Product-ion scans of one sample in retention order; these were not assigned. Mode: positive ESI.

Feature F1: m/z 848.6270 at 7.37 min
117.089; 0.22
131.073; 0.17
133.087; 0.30
139.143; 0.16
175.095; 0.15
175.129; 0.18
177.114; 0.13
195.131; 0.12
205.145; 0.20
217.119; 0.12
253.033; 0.15
282.877; 0.12
283.269; 0.12
293.173; 0.19
309.204; 0.12
338.941; 0.15
339.809; 0.12
463.272; 0.15
504.945; 0.12
521.145; 0.14
551.134; 0.15
553.961; 0.12
558.048; 0.17
676.964; 0.16
731.242; 0.12
735.517; 0.13
784.131; 0.16
807.994; 0.15
808.004; 0.16
809.558; 0.15
829.032; 0.14
831.627; 0.15
844.656; 0.12
845.511; 0.19
846.569; 0.17
848.624; 1.00

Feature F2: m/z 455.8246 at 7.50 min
75.048; 0.47
81.031; 0.38
99.080; 0.34
101.095; 0.51
106.950; 0.33
117.092; 0.27
118.089; 0.30
133.104; 0.28
135.102; 0.39
157.121; 0.90
158.122; 0.29
175.126; 0.29
176.130; 0.30
177.116; 0.41
186.116; 0.31
192.130; 0.28
206.009; 0.27
206.136; 1.00
215.158; 0.67
217.172; 0.28
221.136; 0.32
244.981; 0.29
273.206; 0.50
331.250; 0.35
429.284; 0.29
436.354; 0.32
450.314; 0.30

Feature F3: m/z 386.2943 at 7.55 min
87.042; 0.15
102.882; 0.19
115.079; 0.22
115.117; 0.58
116.078; 0.17
116.112; 0.17
117.092; 0.92
118.097; 0.15
133.104; 0.15
145.120; 0.25
161.093; 0.19
173.156; 0.63
174.149; 0.27
175.133; 1.00
175.161; 0.24
176.135; 0.41
178.141; 0.27
189.051; 0.21
193.143; 0.20
195.145; 0.26
203.083; 0.15
225.103; 0.17
233.178; 0.52
234.185; 0.19
237.225; 0.18
254.896; 0.19
266.109; 0.19
267.125; 0.20
288.144; 0.16
291.215; 0.14
309.288; 0.18
368.374; 0.22
371.226; 0.21
384.196; 0.49
384.280; 0.17
384.316; 0.14

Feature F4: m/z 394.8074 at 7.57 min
76.076; 0.11
81.030; 0.19
101.093; 0.10
115.112; 0.97
116.897; 0.08
117.061; 0.08
117.090; 0.78
119.093; 0.10
149.018; 0.11
157.119; 0.09
173.153; 1.00
175.132; 0.30
176.127; 0.11
185.132; 0.19
189.149; 0.09
203.154; 0.09
204.164; 0.13
214.156; 0.12
231.199; 0.26
232.188; 0.12
233.173; 0.36
234.175; 0.08
236.194; 0.09
289.240; 0.18
291.217; 0.27
292.222; 0.09
309.227; 0.11
325.281; 0.08
367.268; 0.11
369.260; 0.10
377.321; 0.10

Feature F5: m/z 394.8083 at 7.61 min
81.028; 0.22
100.083; 0.11
101.095; 0.23
115.075; 0.22
115.111; 0.70
116.119; 0.14
117.091; 0.97
118.095; 0.13
127.107; 0.13
159.128; 0.13
173.153; 1.00
174.151; 0.18
175.134; 0.43
176.141; 0.15
185.135; 0.24
191.167; 0.12
193.144; 0.13
210.169; 0.12
214.161; 0.14
231.192; 0.21
233.175; 0.14
234.179; 0.11
247.136; 0.14
290.238; 0.23
291.214; 0.35
292.211; 0.12
325.212; 0.16
335.207; 0.11
337.186; 0.12
347.273; 0.16
369.256; 0.15
371.279; 0.12
379.367; 0.11

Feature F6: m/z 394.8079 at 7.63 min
81.032; 0.50
99.080; 0.18
101.095; 0.25
115.113; 1.00
115.132; 0.21
116.121; 0.22
117.091; 0.90
118.842; 0.20
135.003; 0.24
135.093; 0.16
173.152; 0.92
174.157; 0.65
175.132; 0.28
176.138; 0.30
181.939; 0.16
185.130; 0.23
191.168; 0.30
207.212; 0.16
215.126; 0.24
231.201; 0.22
233.173; 0.45
234.182; 0.18
243.174; 0.28
261.203; 0.21
269.721; 0.24
269.959; 0.20
287.032; 0.18
291.206; 0.21
292.210; 0.18
307.267; 0.21
310.246; 0.25
314.205; 0.19
337.146; 0.17
349.916; 0.24
350.314; 0.20
354.288; 0.16

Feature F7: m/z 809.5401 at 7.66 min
131.985; 0.09
133.088; 0.10
161.063; 0.10
177.116; 0.11
243.891; 0.13
269.146; 0.07
311.300; 0.13
331.176; 0.11
349.812; 0.11
351.178; 0.08
352.912; 0.16
367.124; 0.09
379.301; 0.15
412.923; 0.09
471.804; 0.10
472.802; 0.09
476.206; 0.08
494.317; 0.08
546.022; 0.12
563.958; 0.08
615.576; 0.08
625.077; 0.10
644.767; 0.08
655.268; 0.14
669.948; 0.08
699.466; 0.08
701.165; 0.09
753.574; 0.08
764.841; 0.08
793.572; 0.11
806.532; 0.08
806.583; 0.12
807.453; 0.09
807.524; 0.12
807.781; 0.08
809.535; 1.00

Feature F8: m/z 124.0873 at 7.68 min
123.057; 0.05
123.092; 0.15
124.011; 0.11
124.036; 0.17
124.087; 1.00

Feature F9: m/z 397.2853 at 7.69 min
98.072; 0.36
115.073; 0.49
115.113; 0.80
117.091; 0.40
158.092; 0.42
159.118; 0.45
173.163; 1.00
175.155; 0.49
179.052; 0.58
192.861; 0.15
203.052; 0.26
211.044; 0.22
231.207; 0.42
232.191; 0.38
233.176; 0.32
244.841; 0.27
290.816; 0.09
291.899; 0.14
292.068; 0.22
296.307; 0.29
323.162; 0.25
333.122; 0.32
355.385; 0.29
367.825; 0.54
369.258; 0.48
371.245; 0.68
397.284; 0.27

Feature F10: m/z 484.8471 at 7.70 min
81.031; 0.37
99.079; 0.70
100.083; 0.35
115.074; 0.32
117.089; 0.23
118.095; 0.20
149.137; 0.20
157.121; 1.00
158.130; 0.21
158.147; 0.21
175.132; 0.21
175.155; 0.19
177.119; 0.24
194.158; 0.24
206.141; 0.66
207.146; 0.20
233.176; 0.36
235.166; 0.20
253.192; 0.24
261.711; 0.19
262.203; 0.33
264.177; 0.24
273.166; 0.28
273.200; 0.29
293.200; 0.19
322.255; 0.23
331.230; 0.40
349.311; 0.18
429.279; 0.25
447.291; 0.24
476.842; 0.21

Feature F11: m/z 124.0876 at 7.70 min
82.017; 0.22
83.061; 0.25
105.958; 0.24
124.089; 1.00

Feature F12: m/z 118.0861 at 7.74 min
95.246; 0.15
118.087; 1.00

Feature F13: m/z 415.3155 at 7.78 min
97.952; 0.05
99.080; 0.08
108.084; 0.06
115.075; 0.13
115.112; 0.25
115.131; 0.04
117.091; 1.00
118.095; 0.13
119.102; 0.04
137.102; 0.06
157.989; 0.04
162.975; 0.05
166.122; 0.04
173.115; 0.08
173.153; 0.21
174.141; 0.06
174.160; 0.05
175.134; 0.50
175.176; 0.05
176.142; 0.04
177.150; 0.06
214.186; 0.05
231.205; 0.05
232.194; 0.06
233.175; 0.29
234.182; 0.06
242.852; 0.04
262.196; 0.04
289.245; 0.04
291.219; 0.18
291.253; 0.04
292.210; 0.05
349.256; 0.08
370.234; 0.05
408.297; 0.05
409.295; 0.05

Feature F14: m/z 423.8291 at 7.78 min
81.030; 0.13
86.021; 0.05
91.068; 0.05
101.063; 0.05
101.093; 0.11
115.112; 1.00
116.114; 0.11
117.091; 0.48
118.094; 0.09
137.106; 0.06
145.122; 0.05
173.154; 0.71
174.156; 0.09
175.132; 0.41
175.195; 0.05
176.134; 0.12
185.134; 0.12
194.152; 0.05
195.123; 0.05
203.162; 0.11
204.164; 0.05
214.153; 0.13
231.195; 0.39
232.196; 0.06
233.173; 0.24
241.197; 0.06
289.236; 0.08
291.216; 0.08
311.222; 0.05
334.175; 0.05
347.283; 0.07
349.257; 0.10
369.265; 0.09
371.238; 0.07
405.313; 0.06
407.304; 0.06

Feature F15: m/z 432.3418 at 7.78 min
81.032; 0.28
97.069; 0.06
115.111; 0.88
117.090; 0.24
135.101; 0.06
173.153; 1.00
174.089; 0.06
174.156; 0.12
175.133; 0.14
185.134; 0.20
195.929; 0.06
203.103; 0.06
204.150; 0.06
214.156; 0.30
215.125; 0.06
231.195; 0.21
232.197; 0.08
233.176; 0.14
235.193; 0.05
243.173; 0.14
272.194; 0.09
289.241; 0.12
291.213; 0.08
301.225; 0.09
302.221; 0.06
335.768; 0.06
369.264; 0.07
387.224; 0.05
387.277; 0.07
405.328; 0.07
423.833; 0.07
427.295; 0.06
429.293; 0.06

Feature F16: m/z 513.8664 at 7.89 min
81.029; 0.13
89.055; 0.15
99.080; 0.37
115.082; 0.19
117.090; 0.16
130.099; 0.14
133.084; 0.13
157.122; 1.00
158.129; 0.29
175.155; 0.14
176.138; 0.13
177.120; 0.35
206.140; 0.41
207.152; 0.18
215.161; 0.26
221.080; 0.14
233.172; 0.26
235.158; 0.27
236.167; 0.13
255.160; 0.16
273.208; 0.20
274.251; 0.13
291.225; 0.27
293.201; 0.14
293.715; 0.20
294.206; 0.14
317.831; 0.14
428.259; 0.16
447.334; 0.18
493.411; 0.16
494.422; 0.14
504.860; 0.15
505.358; 0.27
506.867; 0.14
512.329; 0.13
513.868; 0.13

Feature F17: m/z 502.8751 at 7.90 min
81.031; 0.40
99.080; 0.76
100.086; 0.20
101.098; 0.35
115.076; 0.67
117.089; 0.67
157.120; 1.00
158.127; 0.18
166.127; 0.21
175.133; 0.32
176.159; 0.22
177.131; 0.21
194.108; 0.24
195.152; 0.22
206.137; 0.21
215.163; 0.55
216.169; 0.20
227.076; 0.19
233.175; 0.42
234.191; 0.18
262.712; 0.20
277.086; 0.17
290.728; 0.18
293.197; 0.21
293.708; 0.20
302.781; 0.18
305.249; 0.18
331.252; 0.21
353.237; 0.22
371.234; 0.21
389.291; 0.30
424.331; 0.17
429.282; 0.20
437.295; 0.18
487.042; 0.17
501.347; 0.20

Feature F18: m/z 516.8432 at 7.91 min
81.034; 0.17
99.079; 0.14
101.097; 0.09
115.080; 0.10
129.988; 0.11
157.122; 0.56
206.140; 0.34
210.112; 0.10
215.164; 0.13
228.189; 0.09
233.170; 0.12
235.117; 0.09
235.161; 0.32
237.164; 0.10
244.164; 0.09
255.160; 0.12
257.917; 0.11
264.182; 0.09
265.156; 0.09
294.195; 0.09
371.241; 0.11
373.209; 0.09
409.279; 0.10
429.289; 0.13
430.277; 0.09
460.260; 0.09
488.343; 0.09
505.324; 0.09
506.381; 0.10
513.853; 0.09
516.848; 1.00

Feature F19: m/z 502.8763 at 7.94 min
81.005; 0.08
83.084; 0.08
99.080; 0.43
101.102; 0.15
109.074; 0.08
115.075; 0.38
116.080; 0.09
117.090; 0.64
157.123; 1.00
157.151; 0.08
158.126; 0.12
159.142; 0.16
162.056; 0.09
173.114; 0.08
175.132; 0.42
177.120; 0.17
205.168; 0.10
206.139; 0.18
215.166; 0.44
224.168; 0.09
233.176; 0.15
233.219; 0.09
234.178; 0.14
234.207; 0.09
235.159; 0.19
273.210; 0.13
290.726; 0.10
292.215; 0.20
296.854; 0.08
331.250; 0.15
368.268; 0.09
425.315; 0.14
429.282; 0.16
480.366; 0.10
483.346; 0.08
501.340; 0.08

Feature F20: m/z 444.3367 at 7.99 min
77.057; 0.03
81.073; 0.03
87.044; 0.03
97.102; 0.05
99.081; 0.05
100.087; 0.03
101.094; 0.05
102.099; 0.04
115.077; 0.05
115.112; 0.31
116.116; 0.05
117.091; 1.00
118.094; 0.05
130.850; 0.03
158.157; 0.03
159.137; 0.04
166.130; 0.06
173.154; 0.35
174.154; 0.05
174.181; 0.03
175.090; 0.03
175.132; 0.65
176.138; 0.05
177.134; 0.03
195.145; 0.03
203.165; 0.03
228.901; 0.03
231.194; 0.04
233.173; 0.38
234.225; 0.03
251.185; 0.04
262.193; 0.04
291.215; 0.17
349.254; 0.06
351.197; 0.03
407.302; 0.03

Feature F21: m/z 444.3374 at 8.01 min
77.062; 0.02
99.079; 0.03
101.096; 0.06
108.084; 0.02
115.074; 0.09
115.112; 0.57
116.117; 0.02
116.867; 0.01
117.091; 1.00
118.094; 0.09
135.100; 0.01
137.111; 0.01
145.121; 0.03
146.108; 0.03
157.126; 0.02
158.129; 0.01
166.129; 0.02
173.120; 0.02
173.154; 0.25
174.156; 0.04
175.133; 0.41
176.138; 0.04
177.147; 0.02
192.128; 0.02
204.159; 0.01
233.175; 0.24
234.183; 0.03
251.188; 0.02
291.215; 0.07
292.223; 0.04
349.257; 0.06
367.270; 0.03
368.273; 0.01
407.306; 0.02
408.314; 0.02
429.267; 0.01

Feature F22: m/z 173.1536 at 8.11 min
94.069; 0.44
105.714; 0.22
118.972; 1.00

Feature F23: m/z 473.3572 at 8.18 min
99.080; 0.09
101.093; 0.08
108.088; 0.07
108.970; 0.06
115.074; 0.16
115.112; 0.54
116.079; 0.05
116.121; 0.05
117.091; 1.00
117.117; 0.05
118.092; 0.13
133.084; 0.06
135.102; 0.10
156.136; 0.06
157.119; 0.06
158.130; 0.05
159.133; 0.09
173.153; 0.25
175.134; 0.52
176.138; 0.05
177.142; 0.08
189.149; 0.06
191.065; 0.04
203.163; 0.05
231.207; 0.06
231.764; 0.05
233.175; 0.17
234.174; 0.08
236.179; 0.05
239.121; 0.06
244.841; 0.05
251.052; 0.05
291.220; 0.19
349.252; 0.08
367.271; 0.09
471.325; 0.08

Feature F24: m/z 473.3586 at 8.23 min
87.044; 0.02
97.925; 0.01
99.082; 0.06
101.096; 0.07
108.086; 0.04
115.076; 0.07
115.111; 0.39
116.114; 0.07
117.091; 1.00
118.093; 0.05
135.102; 0.02
137.107; 0.03
145.118; 0.02
157.121; 0.01
159.135; 0.01
166.126; 0.01
173.119; 0.02
173.154; 0.24
175.133; 0.45
176.137; 0.09
231.196; 0.02
233.176; 0.20
234.176; 0.02
290.240; 0.02
291.216; 0.09
292.220; 0.02
309.230; 0.02
310.231; 0.01
347.249; 0.01
349.254; 0.02
350.254; 0.01
368.271; 0.02
407.300; 0.02
408.294; 0.01
425.315; 0.02
465.351; 0.01

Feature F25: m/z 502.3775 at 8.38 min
97.104; 0.06
99.079; 0.07
101.008; 0.07
101.095; 0.08
108.088; 0.09
109.091; 0.08
115.077; 0.22
115.111; 0.65
115.132; 0.15
116.082; 0.08
116.116; 0.06
117.091; 1.00
118.094; 0.14
120.986; 0.06
157.122; 0.06
173.153; 0.63
174.154; 0.18
175.066; 0.06
175.133; 0.95
176.064; 0.09
176.143; 0.08
199.159; 0.06
203.177; 0.08
216.169; 0.08
224.168; 0.08
231.190; 0.10
233.175; 0.50
255.929; 0.08
289.249; 0.07
291.216; 0.20
309.224; 0.14
344.147; 0.09
405.343; 0.09
453.843; 0.07
496.839; 0.06
499.353; 0.09

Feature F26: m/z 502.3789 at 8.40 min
87.046; 0.02
99.079; 0.07
101.095; 0.11
102.101; 0.06
115.077; 0.07
115.112; 0.36
116.078; 0.02
116.116; 0.10
117.091; 1.00
118.093; 0.06
135.100; 0.03
137.103; 0.03
138.114; 0.02
159.143; 0.03
173.120; 0.02
173.154; 0.28
174.156; 0.07
175.133; 0.52
176.136; 0.05
177.139; 0.02
184.010; 0.02
185.011; 0.03
191.129; 0.03
203.163; 0.03
231.200; 0.03
233.175; 0.30
234.177; 0.04
235.178; 0.04
251.231; 0.03
291.216; 0.11
293.226; 0.03
305.079; 0.02
349.253; 0.05
367.269; 0.03
465.340; 0.03
483.358; 0.03

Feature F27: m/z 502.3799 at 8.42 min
87.045; 0.02
97.066; 0.03
97.102; 0.02
99.080; 0.06
101.097; 0.12
108.086; 0.03
115.076; 0.06
115.112; 0.47
116.114; 0.07
117.092; 1.00
118.094; 0.04
135.100; 0.04
137.107; 0.04
146.108; 0.02
159.140; 0.02
173.114; 0.02
173.154; 0.56
174.155; 0.08
175.133; 0.64
176.137; 0.08
203.164; 0.02
204.156; 0.03
231.159; 0.03
231.193; 0.03
232.197; 0.02
233.175; 0.26
234.180; 0.04
251.186; 0.03
289.236; 0.02
291.216; 0.07
307.250; 0.03
349.257; 0.07
350.265; 0.02
367.273; 0.02
407.302; 0.02
465.346; 0.03

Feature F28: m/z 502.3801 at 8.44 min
97.099; 0.02
99.080; 0.06
101.097; 0.04
108.085; 0.02
115.075; 0.11
115.112; 0.58
116.079; 0.01
116.116; 0.04
117.091; 1.00
118.095; 0.04
119.093; 0.02
135.100; 0.02
137.109; 0.02
145.125; 0.01
157.121; 0.02
159.138; 0.02
166.129; 0.01
173.117; 0.02
173.154; 0.27
174.154; 0.04
175.133; 0.50
176.135; 0.06
203.167; 0.02
217.176; 0.02
231.197; 0.02
233.174; 0.23
234.177; 0.02
251.182; 0.02
291.216; 0.06
292.218; 0.02
349.257; 0.03
350.259; 0.02
367.265; 0.02
407.301; 0.01
465.342; 0.02
483.351; 0.02

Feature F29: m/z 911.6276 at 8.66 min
108.082; 0.48
115.076; 0.59
117.090; 0.47
157.121; 0.55
173.154; 0.56
176.133; 0.34
177.145; 0.35
187.078; 0.39
208.890; 0.46
247.165; 0.45
247.196; 0.44
291.210; 0.46
340.778; 0.42
346.286; 0.54
350.270; 0.48
374.901; 0.37
389.878; 0.41
413.259; 0.39
422.957; 0.46
482.356; 0.36
512.672; 0.43
553.382; 1.00
553.876; 0.47
554.224; 0.48
554.889; 0.42
578.726; 0.50
583.835; 0.50
613.877; 0.48
653.368; 0.39
723.155; 0.54
777.744; 0.49
825.632; 0.47
845.178; 0.43
892.127; 0.41
909.560; 0.56
909.645; 0.54

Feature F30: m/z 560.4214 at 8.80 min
97.100; 0.02
99.080; 0.06
101.096; 0.07
115.075; 0.15
115.112; 0.52
116.078; 0.02
116.115; 0.05
117.091; 1.00
118.096; 0.05
133.089; 0.02
157.121; 0.03
159.134; 0.04
166.125; 0.02
173.154; 0.38
174.155; 0.05
175.133; 0.46
176.138; 0.04
195.148; 0.02
203.164; 0.06
217.177; 0.02
231.192; 0.07
232.218; 0.02
233.175; 0.21
234.177; 0.03
251.186; 0.02
262.185; 0.02
289.235; 0.02
291.219; 0.06
292.226; 0.03
309.227; 0.02
349.260; 0.06
350.261; 0.02
407.302; 0.05
465.354; 0.02
483.356; 0.02
557.442; 0.02

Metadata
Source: Homo sapiens
Instrument: maXis
Method: C18 positive ESI, maXis Q-TOF
Treatment: common beauty products applied
Clinical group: healthy
Material: skin swab, Armpit
Time: week 4
Study: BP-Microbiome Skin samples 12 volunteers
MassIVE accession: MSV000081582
